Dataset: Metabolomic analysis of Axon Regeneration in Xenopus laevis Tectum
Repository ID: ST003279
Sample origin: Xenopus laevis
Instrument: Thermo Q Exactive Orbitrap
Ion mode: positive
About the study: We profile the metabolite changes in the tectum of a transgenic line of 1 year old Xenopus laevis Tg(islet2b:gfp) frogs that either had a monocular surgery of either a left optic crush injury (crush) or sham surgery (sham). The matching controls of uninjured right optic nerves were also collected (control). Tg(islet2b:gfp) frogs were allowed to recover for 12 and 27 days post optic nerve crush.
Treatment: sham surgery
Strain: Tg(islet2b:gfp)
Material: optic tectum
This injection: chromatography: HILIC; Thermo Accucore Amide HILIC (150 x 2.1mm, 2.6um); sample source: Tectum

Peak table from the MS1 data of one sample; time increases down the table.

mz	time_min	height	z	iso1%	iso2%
138.091	4.79	1.1e5	-	-	-
244.092	4.79	9.7e4	-	-	-
314.180	4.79	9.2e4	-	-	-
176.091	4.79	9.0e4	-	-	-
256.024	4.79	8.9e4	-	-	-
352.181	4.79	8.9e4	-	-	-
298.185	4.79	8.5e4	-	-	-
319.135	4.79	7.5e4	-	-	-
188.070	4.79	7.3e4	-	-	-
240.180	4.81	2.2e5	-	-	-
85.040	4.81	7.1e4	-	-	-
163.122	4.83	8.9e4	-	-	-
79.990	4.84	6.7e5	-	-	-
245.180	4.86	2.7e5	-	-	-
260.043	4.86	2.0e5	-	-	-
148.133	4.86	1.8e5	-	-	-
242.052	4.86	1.4e5	-	-	-
147.117	4.86	1.2e5	-	-	-
198.136	4.86	1.1e5	-	-	-
789.319	4.86	9.6e4	-	-	-
87.702	4.86	8.7e4	-	-	-
336.273	4.86	6.9e4	-	-	-
134.081	4.88	3.0e5	-	-	-
82.048	4.90	4.7e5	-	-	-
108.081	4.90	1.1e5	-	-	-
222.169	4.91	7.2e5	-	-	-
84.058	4.91	5.1e5	-	-	-
195.122	4.91	3.5e5	-	-	-
82.066	4.91	2.9e5	-	-	-
104.071	4.91	1.6e5	-	-	-
110.096	4.91	1.0e5	-	-	-
126.091	4.93	7.1e4	-	-	-
87.703	4.95	8.6e4	-	-	-
84.058	4.98	5.7e5	-	-	-
143.081	5.00	1.8e5	-	-	-
79.042	5.00	9.5e4	-	-	-
148.113	5.02	3.7e5	-	-	-
173.128	5.02	2.8e5	-	-	-
124.112	5.04	1.8e5	-	-	-
223.173	5.04	1.0e5	-	-	-
336.309	5.04	9.3e4	-	-	-
112.112	5.04	8.1e4	-	-	-
87.700	5.04	7.0e4	-	-	-
124.097	5.05	2.7e5	-	-	-
118.065	5.05	9.5e4	-	-	-
106.053	5.07	7.7e4	-	-	-
137.118	5.09	6.7e5	-	-	-
203.995	5.09	9.1e4	-	-	-
152.128	5.09	7.7e4	-	-	-
104.096	5.11	5.5e5	-	-	-
104.072	5.11	1.4e5	-	-	-
107.060	5.11	7.5e4	-	-	-
81.988	5.12	4.8e5	-	-	-
243.183	5.14	8.7e5	1	9	25
207.206	5.14	7.4e5	-	-	-
120.102	5.14	3.6e5	-	-	-
253.211	5.14	3.4e5	-	-	-
96.922	5.14	1.6e5	-	-	-
404.383	5.14	9.7e4	-	-	-
140.126	5.14	9.4e4	-	-	-
87.703	5.14	8.0e4	-	-	-
103.515	5.14	7.9e4	-	-	-
104.705	5.14	7.7e4	-	-	-
79.991	5.14	7.4e4	-	-	-
87.704	5.14	6.9e4	-	-	-
314.304	5.14	6.7e4	-	-	-
332.330	5.16	4.2e5	-	-	-
304.299	5.16	4.0e5	1	21	-
256.299	5.16	3.6e5	1	15	-
298.309	5.16	3.1e5	-	-	-
196.205	5.16	2.4e5	-	-	-
176.164	5.16	2.1e5	-	-	-
137.948	5.16	1.5e5	-	-	-
261.130	5.16	8.4e4	-	-	-
112.896	5.16	7.5e4	-	-	-
81.988	5.18	8.4e5	-	-	-
97.076	5.18	2.9e5	-	-	-
110.071	5.18	7.5e4	-	-	-
164.107	5.18	7.0e4	-	-	-
289.140	5.18	6.7e4	-	-	-
104.071	5.19	2.1e5	-	-	-
103.087	5.19	1.9e5	-	-	-
114.091	5.19	1.4e5	-	-	-
142.122	5.19	7.1e4	-	-	-
75.094	5.19	7.0e4	-	-	-
122.096	5.21	5.5e5	-	-	-
208.117	5.21	5.2e5	-	-	-
133.076	5.21	4.6e5	-	-	-
82.048	5.21	4.3e5	-	-	-
136.112	5.21	3.7e5	-	-	-
268.211	5.21	3.6e5	-	-	-
134.081	5.21	3.2e5	-	-	-
238.128	5.21	2.8e5	-	-	-
168.122	5.21	2.2e5	-	-	-
210.169	5.21	2.1e5	-	-	-
173.107	5.21	1.4e5	-	-	-
240.143	5.21	1.3e5	-	-	-
123.055	5.21	1.0e5	-	-	-
150.127	5.21	1.0e5	-	-	-
230.938	5.21	9.4e4	-	-	-
140.107	5.21	9.2e4	-	-	-
224.185	5.21	8.7e4	-	-	-
128.107	5.21	7.2e4	-	-	-
322.294	5.21	6.9e4	-	-	-
212.148	5.23	5.6e5	1	9	-
80.993	5.23	2.4e5	-	-	-
338.943	5.23	9.0e4	-	-	-
205.143	5.23	7.5e4	-	-	-
406.930	5.23	7.0e4	-	-	-
336.985	5.23	6.8e4	-	-	-
202.969	5.25	7.1e4	-	-	-
256.940	5.26	2.7e5	-	-	-
120.966	5.26	2.3e5	-	-	-
254.982	5.26	1.7e5	-	-	-
198.059	5.26	1.5e5	-	-	-
232.896	5.26	1.1e5	-	-	-
192.024	5.26	8.8e4	-	-	-
190.911	5.26	8.5e4	-	-	-
122.019	5.26	7.0e4	-	-	-
226.951	5.28	8.4e5	-	-	-
240.966	5.28	6.5e5	-	-	-
77.071	5.28	1.7e5	-	-	-
324.927	5.28	1.3e5	-	-	-
76.076	5.28	1.1e5	-	-	-
151.096	5.28	1.1e5	-	-	-
172.979	5.30	8.5e5	1	4	-
199.990	5.30	3.9e5	-	-	-
186.995	5.30	2.2e5	-	-	-
147.977	5.30	2.2e5	-	-	-
182.081	5.30	2.1e5	-	-	-
322.969	5.30	1.7e5	-	-	-
216.922	5.30	1.4e5	-	-	-
123.014	5.30	1.1e5	-	-	-
108.068	5.30	1.1e5	-	-	-
180.987	5.30	7.7e4	-	-	-
333.333	5.30	7.0e4	-	-	-
187.045	5.30	7.0e4	-	-	-
81.988	5.32	8.6e5	-	-	-
158.964	5.32	7.9e5	-	-	-
118.086	5.32	6.2e5	1	7	-
106.951	5.32	5.1e5	-	-	-
182.085	5.32	4.3e5	-	-	-
188.953	5.32	3.9e5	-	-	-
121.974	5.32	3.5e5	-	-	-
106.039	5.32	3.3e5	-	-	-
214.006	5.32	3.3e5	-	-	-
150.058	5.32	2.9e5	1	20	-
223.112	5.32	2.8e5	-	-	-
173.029	5.32	2.6e5	-	-	-
255.156	5.32	2.5e5	-	-	-
217.104	5.32	2.2e5	-	-	-
126.102	5.32	2.0e5	-	-	-
265.111	5.32	2.0e5	-	-	-
146.068	5.32	1.9e5	-	-	-
122.924	5.32	1.7e5	-	-	-
123.971	5.32	1.6e5	-	-	-
206.039	5.32	1.5e5	-	-	-
313.197	5.32	1.3e5	-	-	-
144.101	5.32	1.1e5	-	-	-
163.000	5.32	8.8e4	-	-	-
318.060	5.32	8.5e4	-	-	-
271.130	5.32	7.3e4	-	-	-
176.029	5.32	7.0e4	-	-	-
115.123	5.33	1.7e5	-	-	-
168.076	5.33	1.1e5	-	-	-
390.956	5.33	1.0e5	-	-	-
145.985	5.35	9.9e4	-	-	-
104.126	5.35	9.8e4	-	-	-
392.914	5.35	8.5e4	-	-	-
173.078	5.35	8.1e4	-	-	-
458.943	5.35	7.4e4	-	-	-
266.195	5.35	6.9e4	-	-	-
228.021	5.37	6.7e4	-	-	-
122.081	5.39	8.3e5	-	-	-
310.912	5.39	9.2e4	-	-	-
134.081	5.40	2.7e5	-	-	-
192.122	5.40	1.2e5	-	-	-
193.143	5.40	1.1e5	-	-	-
90.092	5.42	9.3e5	-	-	-
88.076	5.42	8.5e5	-	-	-
84.058	5.42	4.8e5	-	-	-
103.087	5.42	2.5e5	-	-	-
308.953	5.42	2.3e5	-	-	-
164.091	5.42	1.4e5	-	-	-
376.941	5.42	1.3e5	-	-	-
206.102	5.42	1.2e5	-	-	-
103.058	5.42	1.1e5	-	-	-
136.075	5.42	1.0e5	-	-	-
164.143	5.42	7.8e4	-	-	-
444.928	5.42	7.7e4	-	-	-
220.205	5.42	7.4e4	-	-	-
294.938	5.44	1.3e5	-	-	-
182.138	5.44	7.9e4	-	-	-
362.925	5.44	6.8e4	-	-	-
123.055	5.46	9.2e4	-	-	-
226.951	5.47	8.2e5	-	-	-
146.018	5.47	7.8e5	-	-	-
174.937	5.47	4.0e5	-	-	-
242.925	5.47	4.0e5	-	-	-
106.951	5.47	3.8e5	-	-	-
182.085	5.47	3.5e5	-	-	-
215.125	5.47	2.4e5	-	-	-
223.112	5.47	2.3e5	-	-	-
173.029	5.47	2.1e5	-	-	-
147.977	5.47	1.9e5	-	-	-
165.013	5.47	1.5e5	-	-	-
243.182	5.47	8.9e4	-	-	-
194.117	5.47	7.5e4	-	-	-
157.097	5.49	1.3e5	-	-	-
218.919	5.49	7.0e4	-	-	-
158.964	5.54	9.3e5	-	-	-
273.166	5.54	5.0e5	-	-	-
256.299	5.54	3.4e5	1	17	-
207.206	5.54	3.4e5	-	-	-
304.299	5.54	2.3e5	-	-	-
313.198	5.54	2.2e5	-	-	-
298.310	5.54	2.1e5	-	-	-
332.330	5.54	2.0e5	-	-	-
148.133	5.54	1.2e5	-	-	-
261.130	5.54	7.5e4	-	-	-
148.114	5.54	6.9e4	-	-	-
118.086	5.65	9.8e5	-	-	-
146.980	5.65	9.3e5	-	-	-
240.967	5.65	9.1e5	-	-	-
146.019	5.65	8.1e5	-	-	-
106.951	5.65	7.7e5	-	-	-
273.167	5.65	6.4e5	1	14	-
137.118	5.65	6.2e5	1	16	30
242.925	5.65	6.0e5	-	-	-
120.102	5.65	5.5e5	-	-	-
203.223	5.65	5.4e5	-	-	-
91.114	5.65	4.8e5	-	-	-
176.164	5.65	4.8e5	-	-	-
174.938	5.65	4.6e5	-	-	-
215.125	5.65	4.5e5	-	-	-
121.974	5.65	4.3e5	-	-	-
150.058	5.65	4.1e5	1	9	-
188.953	5.65	4.1e5	-	-	-
256.940	5.65	4.1e5	-	-	-
207.206	5.65	4.0e5	1	14	-
111.092	5.65	4.0e5	-	-	-
166.086	5.65	3.9e5	1	13	-
196.004	5.65	3.5e5	-	-	-
241.049	5.65	3.5e5	-	-	-
130.159	5.65	3.4e5	-	-	-
81.988	5.65	3.2e5	-	-	-
186.995	5.65	3.2e5	-	-	-
97.076	5.65	3.1e5	-	-	-
255.156	5.65	3.0e5	1	14	-
125.107	5.65	3.0e5	-	-	-
256.299	5.65	3.0e5	1	17	-
120.966	5.65	2.9e5	-	-	-
217.104	5.65	2.9e5	-	-	-
135.003	5.65	2.9e5	-	-	-
165.013	5.65	2.8e5	-	-	-
313.198	5.65	2.8e5	-	-	-
308.954	5.65	2.8e5	-	-	-
158.154	5.65	2.7e5	-	-	-
182.081	5.65	2.6e5	-	-	-
176.065	5.65	2.6e5	-	-	-
196.206	5.65	2.5e5	1	15	-
69.045	5.65	2.5e5	-	-	-
304.299	5.65	2.5e5	-	-	-
182.190	5.65	2.4e5	-	-	-
323.224	5.65	2.4e5	-	-	-
332.330	5.65	2.4e5	1	27	-
80.948	5.65	2.3e5	-	-	-
204.123	5.65	2.2e5	-	-	-
114.128	5.65	2.2e5	-	-	-
298.310	5.65	2.2e5	1	26	-
254.982	5.65	2.1e5	-	-	-
86.097	5.65	2.0e5	-	-	-
122.925	5.65	2.0e5	-	-	-
216.922	5.65	1.9e5	-	-	-
324.928	5.65	1.8e5	-	-	-
137.046	5.65	1.8e5	-	-	-
134.081	5.65	1.7e5	-	-	-
294.938	5.65	1.7e5	-	-	-
198.060	5.65	1.7e5	-	-	-
88.113	5.65	1.6e5	-	-	-
181.028	5.65	1.5e5	-	-	-
134.117	5.65	1.5e5	-	-	-
243.183	5.65	1.5e5	-	-	-
84.081	5.65	1.5e5	-	-	-
150.998	5.65	1.4e5	-	-	-
123.971	5.65	1.4e5	-	-	-
250.073	5.65	1.4e5	-	-	-
144.102	5.65	1.3e5	-	-	-
233.078	5.65	1.3e5	-	-	-
124.097	5.65	1.3e5	-	-	-
233.174	5.65	1.3e5	-	-	-
376.941	5.65	1.3e5	-	-	-
124.082	5.65	1.2e5	-	-	-
322.969	5.65	1.2e5	-	-	-
232.896	5.65	1.2e5	-	-	-
160.034	5.65	1.2e5	-	-	-
222.005	5.65	1.2e5	-	-	-
253.211	5.65	1.2e5	-	-	-
390.957	5.65	1.1e5	-	-	-
188.089	5.65	1.1e5	-	-	-
270.956	5.65	1.1e5	-	-	-
305.302	5.65	1.1e5	-	-	-
141.102	5.65	1.1e5	-	-	-
207.989	5.65	1.0e5	-	-	-
148.935	5.65	9.7e4	-	-	-
272.914	5.65	9.5e4	-	-	-
190.912	5.65	9.4e4	-	-	-
194.117	5.65	9.3e4	-	-	-
278.066	5.65	9.2e4	-	-	-
194.022	5.65	9.0e4	-	-	-
310.912	5.65	9.0e4	-	-	-
203.183	5.65	8.9e4	-	-	-
258.899	5.65	8.8e4	-	-	-
147.977	5.65	8.6e4	-	-	-
101.071	5.65	8.5e4	-	-	-
164.128	5.65	8.5e4	-	-	-
318.060	5.65	8.5e4	-	-	-
82.945	5.65	8.1e4	-	-	-
362.925	5.65	8.0e4	-	-	-
338.943	5.65	7.9e4	-	-	-
271.130	5.65	7.7e4	-	-	-
392.915	5.65	7.6e4	-	-	-
245.180	5.65	7.5e4	-	-	-
174.014	5.65	7.4e4	-	-	-
75.094	5.65	7.3e4	-	-	-
220.206	5.65	7.1e4	-	-	-
360.362	5.65	6.8e4	-	-	-
83.061	5.68	3.5e5	-	-	-
132.077	5.70	2.7e5	-	-	-
182.086	5.80	8.8e5	-	-	-
96.922	5.80	7.7e5	-	-	-
90.092	5.80	7.5e5	-	-	-
106.951	5.80	6.9e5	-	-	-
82.945	5.80	6.2e5	-	-	-
135.003	5.80	5.9e5	-	-	-
91.114	5.80	5.4e5	-	-	-
120.102	5.80	5.3e5	-	-	-
166.086	5.80	4.9e5	-	-	-
86.097	5.80	4.6e5	-	-	-
137.119	5.80	4.5e5	-	-	-
256.941	5.80	4.0e5	-	-	-
87.092	5.80	4.0e5	-	-	-
87.045	5.80	3.9e5	-	-	-
323.224	5.80	3.9e5	-	-	-
732.552	5.80	3.8e5	1	39	-
186.995	5.80	3.7e5	-	-	-
279.093	5.80	3.5e5	-	-	-
251.185	5.80	3.2e5	-	-	-
760.584	5.80	3.1e5	1	67	-
196.004	5.80	2.8e5	-	-	-
101.116	5.80	2.7e5	-	-	-
86.061	5.80	2.6e5	-	-	-
134.117	5.80	2.5e5	-	-	-
195.123	5.80	2.4e5	-	-	-
137.046	5.80	2.0e5	-	-	-
120.966	5.80	2.0e5	-	-	-
228.102	5.80	2.0e5	-	-	-
182.081	5.80	1.9e5	-	-	-
324.928	5.80	1.8e5	-	-	-
321.130	5.80	1.8e5	-	-	-
160.034	5.80	1.8e5	-	-	-
199.001	5.80	1.6e5	-	-	-
782.566	5.80	1.6e5	1	46	-
233.174	5.80	1.6e5	-	-	-
152.082	5.80	1.6e5	-	-	-
425.287	5.80	1.5e5	-	-	-
245.180	5.80	1.5e5	-	-	-
141.102	5.80	1.5e5	-	-	-
568.338	5.80	1.5e5	-	-	-
124.076	5.80	1.5e5	-	-	-
494.324	5.80	1.4e5	-	-	-
685.391	5.80	1.3e5	-	-	-
544.337	5.80	1.3e5	-	-	-
139.086	5.80	1.2e5	-	-	-
298.925	5.80	1.2e5	-	-	-
79.990	5.80	1.1e5	-	-	-
449.287	5.80	1.1e5	-	-	-
390.957	5.80	1.1e5	-	-	-
231.099	5.80	9.7e4	-	-	-
115.123	5.80	9.6e4	-	-	-
729.417	5.80	8.9e4	-	-	-
214.005	5.80	8.6e4	-	-	-
164.909	5.80	8.4e4	-	-	-
392.915	5.80	8.0e4	-	-	-
84.081	5.80	7.9e4	-	-	-
366.912	5.80	7.7e4	-	-	-
130.123	5.80	7.5e4	-	-	-
246.206	5.80	7.4e4	-	-	-
155.118	5.80	7.3e4	-	-	-
202.969	5.80	7.1e4	-	-	-
87.701	5.82	8.8e4	-	-	-
87.704	5.82	7.1e4	-	-	-
222.170	5.84	8.3e5	-	-	-
125.107	5.84	8.1e5	-	-	-
318.292	5.84	8.1e5	-	-	-
182.190	5.84	7.3e5	-	-	-
242.925	5.84	7.3e5	-	-	-
207.206	5.84	6.9e5	-	-	-
176.164	5.84	6.5e5	-	-	-
146.018	5.84	6.1e5	-	-	-
